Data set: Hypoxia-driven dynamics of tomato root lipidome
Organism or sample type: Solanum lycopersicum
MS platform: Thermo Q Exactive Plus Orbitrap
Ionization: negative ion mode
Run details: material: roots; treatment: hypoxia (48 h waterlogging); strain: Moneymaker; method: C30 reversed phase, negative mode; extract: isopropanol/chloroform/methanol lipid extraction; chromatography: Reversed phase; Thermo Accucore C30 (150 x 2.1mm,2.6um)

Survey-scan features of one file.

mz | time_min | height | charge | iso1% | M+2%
259.064 | 0.99 | 1.4e5 | - | - | -
415.197 | 0.99 | 1.3e5 | - | - | -
551.234 | 1.01 | 5.2e5 | - | - | -
497.224 | 1.01 | 5.2e5 | - | - | -
117.054 | 1.01 | 5.1e5 | - | - | -
583.261 | 1.01 | 5.0e5 | - | - | -
357.120 | 1.01 | 5.0e5 | - | - | -
331.122 | 1.01 | 4.9e5 | - | - | -
175.097 | 1.01 | 4.9e5 | - | - | -
611.256 | 1.01 | 4.6e5 | 1 | 39 | -
177.055 | 1.01 | 4.5e5 | - | - | -
323.186 | 1.01 | 4.4e5 | - | - | -
257.103 | 1.01 | 4.3e5 | - | - | -
213.076 | 1.01 | 4.2e5 | - | - | -
341.197 | 1.01 | 4.1e5 | - | - | -
479.213 | 1.01 | 4.1e5 | - | - | -
209.081 | 1.01 | 4.1e5 | - | - | -
239.092 | 1.01 | 4.0e5 | - | - | -
203.092 | 1.01 | 4.0e5 | - | - | -
102.055 | 1.01 | 3.9e5 | - | - | -
315.145 | 1.01 | 3.6e5 | - | - | -
271.155 | 1.01 | 3.6e5 | - | - | -
245.139 | 1.01 | 3.5e5 | - | - | -
227.071 | 1.01 | 3.5e5 | - | - | -
625.271 | 1.01 | 3.5e5 | - | - | -
231.123 | 1.01 | 3.5e5 | - | - | -
143.070 | 1.01 | 3.4e5 | - | - | -
189.076 | 1.01 | 3.4e5 | - | - | -
273.135 | 1.01 | 3.4e5 | - | - | -
165.055 | 1.01 | 3.3e5 | - | - | -
285.171 | 1.01 | 3.3e5 | - | - | -
493.229 | 1.01 | 3.3e5 | - | - | -
135.044 | 1.01 | 3.0e5 | - | - | -
122.023 | 1.01 | 2.9e5 | - | - | -
385.188 | 1.01 | 2.7e5 | - | - | -
345.228 | 1.01 | 2.6e5 | - | - | -
265.144 | 1.01 | 2.5e5 | - | - | -
271.118 | 1.01 | 2.5e5 | - | - | -
273.171 | 1.01 | 2.4e5 | - | - | -
147.044 | 1.01 | 2.4e5 | - | - | -
103.039 | 1.01 | 2.3e5 | - | - | -
245.103 | 1.01 | 2.2e5 | - | - | -
259.119 | 1.01 | 2.2e5 | - | - | -
200.129 | 1.01 | 2.2e5 | - | - | -
301.129 | 1.01 | 2.2e5 | - | - | -
118.028 | 1.01 | 2.1e5 | - | - | -
357.192 | 1.01 | 2.1e5 | - | - | -
155.070 | 1.01 | 2.1e5 | - | - | -
267.124 | 1.01 | 2.0e5 | - | - | -
301.202 | 1.01 | 2.0e5 | - | - | -
289.166 | 1.01 | 2.0e5 | - | - | -
253.070 | 1.01 | 1.9e5 | - | - | -
297.135 | 1.01 | 1.8e5 | - | - | -
154.014 | 1.01 | 1.7e5 | - | - | -
373.187 | 1.01 | 1.7e5 | - | - | -
161.045 | 1.01 | 1.6e5 | - | - | -
381.192 | 1.01 | 1.5e5 | - | - | -
273.182 | 1.01 | 1.5e5 | - | - | -
371.208 | 1.01 | 1.4e5 | - | - | -
233.103 | 1.01 | 1.3e5 | - | - | -
281.140 | 1.01 | 1.3e5 | - | - | -
389.182 | 1.01 | 1.2e5 | - | - | -
127.039 | 1.01 | 1.1e5 | - | - | -
183.102 | 1.04 | 5.0e5 | - | - | -
257.139 | 1.04 | 4.8e5 | - | - | -
301.166 | 1.04 | 4.4e5 | - | - | -
305.095 | 1.04 | 3.9e5 | - | - | -
238.072 | 1.04 | 3.6e5 | - | - | -
207.066 | 1.04 | 3.6e5 | - | - | -
231.160 | 1.04 | 3.4e5 | - | - | -
343.213 | 1.04 | 3.3e5 | - | - | -
167.107 | 1.04 | 2.9e5 | - | - | -
125.096 | 1.04 | 2.6e5 | - | - | -
395.207 | 1.04 | 2.5e5 | - | - | -
331.105 | 1.04 | 2.3e5 | - | - | -
359.208 | 1.04 | 2.2e5 | - | - | -
347.186 | 1.04 | 2.2e5 | - | - | -
273.090 | 1.04 | 2.2e5 | - | - | -
259.155 | 1.04 | 2.1e5 | - | - | -
299.186 | 1.04 | 2.0e5 | - | - | -
341.161 | 1.04 | 2.0e5 | - | - | -
321.171 | 1.04 | 2.0e5 | - | - | -
153.091 | 1.04 | 1.9e5 | - | - | -
311.150 | 1.04 | 1.9e5 | - | - | -
171.946 | 1.04 | 1.8e5 | - | - | -
353.197 | 1.04 | 1.7e5 | - | - | -
135.029 | 1.04 | 1.4e5 | - | - | -
287.187 | 1.04 | 1.4e5 | - | - | -
195.066 | 1.04 | 1.4e5 | - | - | -
343.176 | 1.04 | 1.4e5 | - | - | -
353.161 | 1.04 | 1.3e5 | - | - | -
199.133 | 1.07 | 4.4e5 | - | - | -
160.934 | 1.07 | 3.5e5 | - | - | -
181.086 | 1.07 | 3.1e5 | - | - | -
291.160 | 1.07 | 2.9e5 | - | - | -
303.145 | 1.07 | 2.9e5 | - | - | -
196.922 | 1.07 | 2.4e5 | - | - | -
225.055 | 1.07 | 2.4e5 | - | - | -
305.118 | 1.07 | 2.1e5 | - | - | -
329.197 | 1.07 | 1.9e5 | - | - | -
250.145 | 1.07 | 1.3e5 | - | - | -
311.187 | 1.09 | 5.0e5 | - | - | -
196.885 | 1.09 | 4.3e5 | - | - | -
150.001 | 1.09 | 4.2e5 | - | - | -
181.973 | 1.09 | 4.2e5 | - | - | -
165.978 | 1.09 | 3.7e5 | - | - | -
152.034 | 1.09 | 3.7e5 | - | - | -
185.117 | 1.09 | 3.6e5 | - | - | -
101.059 | 1.09 | 3.6e5 | - | - | -
329.133 | 1.09 | 2.7e5 | - | - | -
277.144 | 1.09 | 1.4e5 | - | - | -
365.197 | 1.09 | 1.4e5 | - | - | -
174.040 | 1.12 | 3.0e5 | - | - | -
333.171 | 1.12 | 3.0e5 | - | - | -
112.982 | 1.12 | 2.5e5 | - | - | -
166.050 | 1.12 | 2.3e5 | - | - | -
392.208 | 1.12 | 2.1e5 | - | - | -
551.180 | 1.12 | 2.0e5 | - | - | -
323.223 | 1.12 | 1.9e5 | - | - | -
413.143 | 1.12 | 1.8e5 | - | - | -
146.926 | 1.12 | 8.6e4 | - | - | -
337.127 | 1.15 | 4.4e5 | - | - | -
421.208 | 1.15 | 4.2e5 | - | - | -
346.202 | 1.15 | 3.9e5 | - | - | -
307.191 | 1.15 | 2.7e5 | - | - | -
539.122 | 1.15 | 2.3e5 | - | - | -
351.218 | 1.15 | 2.0e5 | - | - | -
449.182 | 1.15 | 1.6e5 | - | - | -
471.223 | 1.15 | 1.5e5 | - | - | -
273.150 | 1.15 | 1.5e5 | - | - | -
296.150 | 1.15 | 1.5e5 | - | - | -
257.176 | 1.17 | 4.3e5 | - | - | -
333.207 | 1.17 | 4.1e5 | - | - | -
325.166 | 1.17 | 3.8e5 | - | - | -
379.213 | 1.17 | 3.8e5 | - | - | -
444.216 | 1.17 | 3.6e5 | - | - | -
381.153 | 1.17 | 3.4e5 | - | - | -
209.154 | 1.17 | 3.4e5 | - | - | -
225.149 | 1.17 | 2.9e5 | - | - | -
392.093 | 1.17 | 2.9e5 | - | - | -
331.191 | 1.17 | 2.6e5 | - | - | -
287.223 | 1.17 | 2.6e5 | - | - | -
207.138 | 1.17 | 2.5e5 | - | - | -
285.207 | 1.17 | 2.5e5 | - | - | -
577.339 | 1.17 | 2.4e5 | - | - | -
361.164 | 1.17 | 2.3e5 | - | - | -
213.149 | 1.17 | 2.2e5 | - | - | -
268.156 | 1.17 | 2.1e5 | - | - | -
152.071 | 1.17 | 2.1e5 | - | - | -
557.124 | 1.17 | 2.1e5 | - | - | -
318.192 | 1.17 | 1.9e5 | - | - | -
367.085 | 1.17 | 1.9e5 | - | - | -
343.169 | 1.17 | 1.8e5 | - | - | -
423.164 | 1.17 | 1.8e5 | - | - | -
663.281 | 1.17 | 1.7e5 | - | - | -
535.328 | 1.17 | 1.7e5 | - | - | -
319.192 | 1.17 | 1.7e5 | - | - | -
353.233 | 1.17 | 1.6e5 | - | - | -
313.202 | 1.17 | 1.5e5 | - | - | -
283.192 | 1.17 | 1.3e5 | - | - | -
130.050 | 1.17 | 1.3e5 | - | - | -
443.138 | 1.17 | 1.1e5 | - | - | -
321.207 | 1.17 | 1.0e5 | - | - | -
551.250 | 1.17 | 1.0e5 | - | - | -
132.867 | 1.17 | 8.8e4 | - | - | -
201.149 | 1.20 | 4.8e5 | - | - | -
397.148 | 1.20 | 3.5e5 | 1 | 22 | -
533.315 | 1.20 | 2.8e5 | - | - | -
211.133 | 1.20 | 2.7e5 | - | - | -
337.166 | 1.20 | 2.4e5 | - | - | -
463.270 | 1.20 | 1.9e5 | - | - | -
361.133 | 1.20 | 1.8e5 | - | - | -
227.165 | 1.20 | 1.4e5 | - | - | -
355.176 | 1.20 | 1.4e5 | - | - | -
357.228 | 1.20 | 1.3e5 | - | - | -
137.891 | 1.20 | 1.2e5 | - | - | -
297.207 | 1.20 | 8.9e4 | - | - | -
313.238 | 1.23 | 5.2e5 | - | - | -
382.239 | 1.23 | 2.6e5 | - | - | -
271.191 | 1.23 | 2.3e5 | - | - | -
215.165 | 1.23 | 2.1e5 | - | - | -
414.076 | 1.23 | 2.0e5 | - | - | -
413.078 | 1.23 | 2.0e5 | - | - | -
281.176 | 1.23 | 1.7e5 | - | - | -
428.244 | 1.23 | 1.4e5 | - | - | -
447.275 | 1.25 | 4.6e5 | - | - | -
277.184 | 1.25 | 3.5e5 | - | - | -
170.832 | 1.25 | 2.9e5 | - | - | -
179.184 | 1.25 | 2.2e5 | - | - | -
168.835 | 1.25 | 2.0e5 | - | - | -
397.196 | 1.25 | 1.7e5 | - | - | -
473.291 | 1.25 | 1.7e5 | - | - | -
243.033 | 1.25 | 1.3e5 | - | - | -
194.035 | 1.25 | 1.1e5 | - | - | -
295.191 | 1.25 | 7.1e4 | - | - | -
278.025 | 1.28 | 3.7e5 | 1 | 15 | -
215.084 | 1.28 | 2.5e5 | - | - | -
412.083 | 1.28 | 1.4e5 | - | - | -
251.110 | 1.28 | 1.0e5 | - | - | -
217.081 | 1.28 | 9.4e4 | - | - | -
419.244 | 1.28 | 6.3e4 | - | - | -
177.040 | 1.28 | 6.0e4 | - | - | -
179.096 | 1.31 | 8.8e4 | - | - | -
293.139 | 1.31 | 8.1e4 | - | - | -
210.089 | 1.31 | 6.8e4 | - | - | -
163.039 | 1.31 | 6.2e4 | - | - | -
293.101 | 1.33 | 1.8e5 | - | - | -
355.213 | 1.33 | 1.3e5 | - | - | -
213.113 | 1.33 | 5.9e4 | - | - | -
122.032 | 1.33 | 5.2e4 | - | - | -
269.176 | 1.36 | 2.8e5 | - | - | -
430.164 | 1.36 | 2.3e5 | 1 | 20 | -
179.113 | 1.36 | 1.8e5 | - | - | -
334.166 | 1.39 | 4.3e5 | - | - | -
431.148 | 1.39 | 1.1e5 | - | - | -
179.891 | 1.39 | 1.0e5 | - | - | -
262.030 | 1.39 | 6.1e4 | - | - | -
540.095 | 1.39 | 5.7e4 | - | - | -
128.034 | 1.39 | 5.5e4 | - | - | -
277.875 | 1.39 | 5.4e4 | - | - | -
166.050 | 1.39 | 5.1e4 | - | - | -
536.299 | 1.41 | 7.2e4 | - | - | -
159.982 | 1.41 | 5.3e4 | - | - | -
275.169 | 1.44 | 1.1e5 | - | - | -
115.924 | 1.44 | 8.9e4 | - | - | -
161.044 | 1.44 | 6.3e4 | - | - | -
552.176 | 1.44 | 6.2e4 | - | - | -
415.075 | 1.44 | 5.8e4 | - | - | -
335.150 | 1.47 | 1.8e5 | - | - | -
253.181 | 1.47 | 1.6e5 | - | - | -
107.925 | 1.47 | 6.9e4 | - | - | -
415.224 | 1.47 | 6.1e4 | - | - | -
662.328 | 1.49 | 3.3e5 | 1 | 19 | -
394.079 | 1.49 | 1.4e5 | - | - | -
279.163 | 1.49 | 1.1e5 | - | - | -
754.402 | 1.49 | 8.5e4 | - | - | -
454.130 | 1.49 | 8.1e4 | - | - | -
553.286 | 1.49 | 7.4e4 | - | - | -
267.153 | 1.52 | 3.6e5 | - | - | -
365.073 | 1.52 | 3.5e5 | 1 | 19 | -
531.303 | 1.52 | 2.1e5 | - | - | -
305.049 | 1.52 | 1.4e5 | - | - | -
118.931 | 1.52 | 1.3e5 | - | - | -
258.057 | 1.52 | 1.1e5 | - | - | -
410.070 | 1.52 | 6.9e4 | - | - | -
405.213 | 1.52 | 6.1e4 | - | - | -
239.067 | 1.54 | 1.9e5 | - | - | -
229.181 | 1.54 | 1.7e5 | - | - | -
286.051 | 1.54 | 1.3e5 | - | - | -
350.046 | 1.54 | 1.2e5 | - | - | -
557.157 | 1.54 | 1.2e5 | - | - | -
112.990 | 1.54 | 9.3e4 | - | - | -
396.088 | 1.54 | 7.5e4 | - | - | -
298.156 | 1.54 | 6.9e4 | - | - | -
207.175 | 1.54 | 6.4e4 | - | - | -
418.876 | 1.54 | 6.2e4 | - | - | -
195.924 | 1.54 | 5.5e4 | - | - | -
301.075 | 1.54 | 5.1e4 | - | - | -
267.197 | 1.57 | 1.5e5 | - | - | -
157.122 | 1.57 | 1.0e5 | - | - | -
163.896 | 1.57 | 7.9e4 | - | - | -
219.175 | 1.57 | 7.3e4 | - | - | -
539.312 | 1.57 | 6.6e4 | - | - | -
287.903 | 1.57 | 5.9e4 | - | - | -
411.148 | 1.57 | 5.7e4 | - | - | -
146.922 | 1.60 | 3.7e5 | - | - | -
412.083 | 1.60 | 6.6e4 | - | - | -
315.254 | 1.63 | 3.0e5 | 1 | 19 | -
540.117 | 1.63 | 1.2e5 | - | - | -
159.938 | 1.63 | 1.1e5 | - | - | -
160.934 | 1.65 | 4.0e5 | - | - | -
481.202 | 1.65 | 1.3e5 | 1 | 41 | -
151.988 | 1.65 | 1.2e5 | - | - | -
317.133 | 1.65 | 1.1e5 | - | - | -
112.981 | 1.65 | 9.4e4 | - | - | -
154.973 | 1.65 | 8.3e4 | - | - | -
556.156 | 1.68 | 4.3e5 | - | - | -
353.200 | 1.68 | 3.9e5 | 1 | 19 | -
541.102 | 1.68 | 3.8e5 | 1 | 27 | -
342.855 | 1.68 | 3.1e5 | - | - | -
180.973 | 1.68 | 2.8e5 | - | - | -
148.918 | 1.68 | 2.1e5 | - | - | -
115.923 | 1.68 | 1.8e5 | - | - | -
343.853 | 1.68 | 9.1e4 | - | - | -
511.170 | 1.68 | 9.0e4 | - | - | -
116.886 | 1.68 | 7.9e4 | - | - | -
112.003 | 1.68 | 6.8e4 | - | - | -
152.977 | 1.68 | 5.5e4 | - | - | -
562.315 | 1.70 | 4.5e5 | - | - | -
206.972 | 1.70 | 2.1e5 | - | - | -
277.145 | 1.70 | 1.6e5 | - | - | -
340.860 | 1.70 | 1.1e5 | - | - | -
116.924 | 1.70 | 1.0e5 | - | - | -
171.138 | 1.70 | 8.1e4 | - | - | -
183.897 | 1.70 | 6.6e4 | - | - | -
164.894 | 1.70 | 5.3e4 | - | - | -
183.934 | 1.70 | 5.1e4 | - | - | -
175.958 | 1.70 | 5.0e4 | - | - | -
115.878 | 1.73 | 1.7e5 | - | - | -
297.171 | 1.73 | 1.6e5 | - | - | -
158.909 | 1.73 | 1.1e5 | - | - | -
448.247 | 1.73 | 6.9e4 | - | - | -
255.197 | 1.73 | 6.8e4 | - | - | -
458.167 | 1.73 | 5.1e4 | - | - | -
132.872 | 1.73 | 5.0e4 | - | - | -
360.973 | 1.76 | 2.3e5 | 1 | 21 | -
316.062 | 1.76 | 1.8e5 | - | - | -
217.853 | 1.76 | 1.8e5 | - | - | -
178.977 | 1.76 | 1.4e5 | - | - | -
144.916 | 1.76 | 1.2e5 | - | - | -
339.233 | 1.76 | 1.2e5 | 1 | 36 | 47
214.859 | 1.76 | 9.7e4 | - | - | -
193.931 | 1.76 | 7.8e4 | - | - | -
299.223 | 1.76 | 7.5e4 | - | - | -
311.132 | 1.76 | 7.3e4 | - | - | -
241.181 | 1.76 | 5.5e4 | - | - | -
299.150 | 1.78 | 3.4e5 | - | - | -
271.064 | 1.78 | 3.4e5 | - | - | -
102.931 | 1.78 | 2.1e5 | - | - | -
113.023 | 1.78 | 1.9e5 | - | - | -
101.923 | 1.78 | 1.7e5 | - | - | -
563.318 | 1.78 | 1.6e5 | - | - | -
397.227 | 1.78 | 1.6e5 | - | - | -
148.938 | 1.78 | 1.4e5 | - | - | -
215.845 | 1.78 | 1.1e5 | - | - | -
415.318 | 1.78 | 9.6e4 | - | - | -
383.223 | 1.78 | 7.3e4 | - | - | -
141.091 | 1.78 | 6.7e4 | - | - | -
100.924 | 1.81 | 4.8e5 | - | - | -
474.263 | 1.81 | 4.7e5 | 1 | 27 | -
295.228 | 1.81 | 1.7e5 | - | - | -
159.039 | 1.81 | 1.2e5 | - | - | -
383.093 | 1.81 | 9.7e4 | - | - | -
160.990 | 1.81 | 6.1e4 | - | - | -
115.907 | 1.81 | 5.2e4 | - | - | -
159.041 | 1.84 | 8.9e4 | - | - | -
158.911 | 1.84 | 7.2e4 | - | - | -
116.969 | 1.84 | 6.4e4 | - | - | -
291.200 | 1.86 | 1.9e5 | - | - | -
243.196 | 1.86 | 1.1e5 | - | - | -
393.104 | 1.86 | 7.9e4 | - | - | -
512.299 | 1.86 | 5.2e4 | - | - | -
130.928 | 1.89 | 4.5e5 | - | - | -
351.091 | 1.89 | 1.9e5 | - | - | -
249.149 | 1.89 | 1.4e5 | - | - | -
144.959 | 1.89 | 8.9e4 | - | - | -
441.253 | 1.89 | 7.1e4 | - | - | -
442.108 | 1.89 | 6.5e4 | - | - | -
218.877 | 1.89 | 4.9e4 | - | - | -
183.011 | 1.92 | 1.2e5 | - | - | -
148.938 | 1.92 | 1.1e5 | - | - | -
144.927 | 1.92 | 9.6e4 | - | - | -
379.176 | 1.92 | 7.3e4 | - | - | -
158.980 | 1.92 | 6.2e4 | - | - | -
358.976 | 1.94 | 2.5e5 | 1 | 22 | -
115.915 | 1.94 | 1.8e5 | - | - | -
472.270 | 1.94 | 1.2e5 | 1 | 34 | -
158.968 | 1.94 | 9.5e4 | - | - | -
198.921 | 1.94 | 7.8e4 | - | - | -
362.875 | 1.94 | 6.4e4 | - | - | -
103.930 | 1.94 | 5.4e4 | - | - | -
291.160 | 1.97 | 3.9e5 | 1 | 20 | -
312.971 | 1.97 | 1.6e5 | - | - | -
314.968 | 1.97 | 1.5e5 | - | - | -
116.924 | 1.97 | 1.0e5 | - | - | -
362.970 | 1.97 | 1.0e5 | - | - | -
346.145 | 1.97 | 6.5e4 | - | - | -
314.861 | 1.97 | 6.2e4 | - | - | -
102.936 | 1.97 | 5.6e4 | - | - | -
115.959 | 2.00 | 1.9e5 | - | - | -
144.928 | 2.00 | 1.1e5 | - | - | -
144.978 | 2.00 | 1.1e5 | - | - | -
116.931 | 2.00 | 1.0e5 | - | - | -
112.988 | 2.00 | 9.1e4 | - | - | -
116.968 | 2.00 | 9.0e4 | - | - | -
413.191 | 2.00 | 6.1e4 | - | - | -
112.998 | 2.08 | 5.3e4 | - | - | -
295.137 | 2.10 | 1.0e5 | - | - | -
507.273 | 2.10 | 4.9e4 | - | - | -
723.381 | 2.13 | 6.3e4 | 1 | 53 | -
538.315 | 2.16 | 1.0e5 | 1 | 23 | -
423.275 | 2.18 | 9.9e4 | 1 | 36 | -
341.143 | 2.18 | 7.5e4 | - | - | -
441.156 | 2.21 | 7.7e4 | - | - | -
293.212 | 2.24 | 1.9e5 | 1 | 22 | -
115.916 | 2.24 | 1.3e5 | - | - | -
305.216 | 2.24 | 9.6e4 | - | - | -
297.243 | 2.24 | 9.5e4 | - | - | -
116.922 | 2.24 | 8.3e4 | - | - | -
112.981 | 2.24 | 7.5e4 | - | - | -
427.141 | 2.24 | 5.3e4 | - | - | -
426.265 | 2.26 | 2.0e5 | 1 | 30 | -
384.190 | 2.26 | 1.1e5 | - | - | -
299.776 | 2.26 | 6.3e4 | - | - | -
389.270 | 2.26 | 6.2e4 | - | - | -
362.068 | 2.26 | 6.0e4 | - | - | -
150.990 | 2.26 | 5.6e4 | - | - | -
161.934 | 2.26 | 5.3e4 | - | - | -
526.315 | 2.29 | 3.2e5 | 1 | 29 | 8
115.923 | 2.29 | 1.5e5 | - | - | -
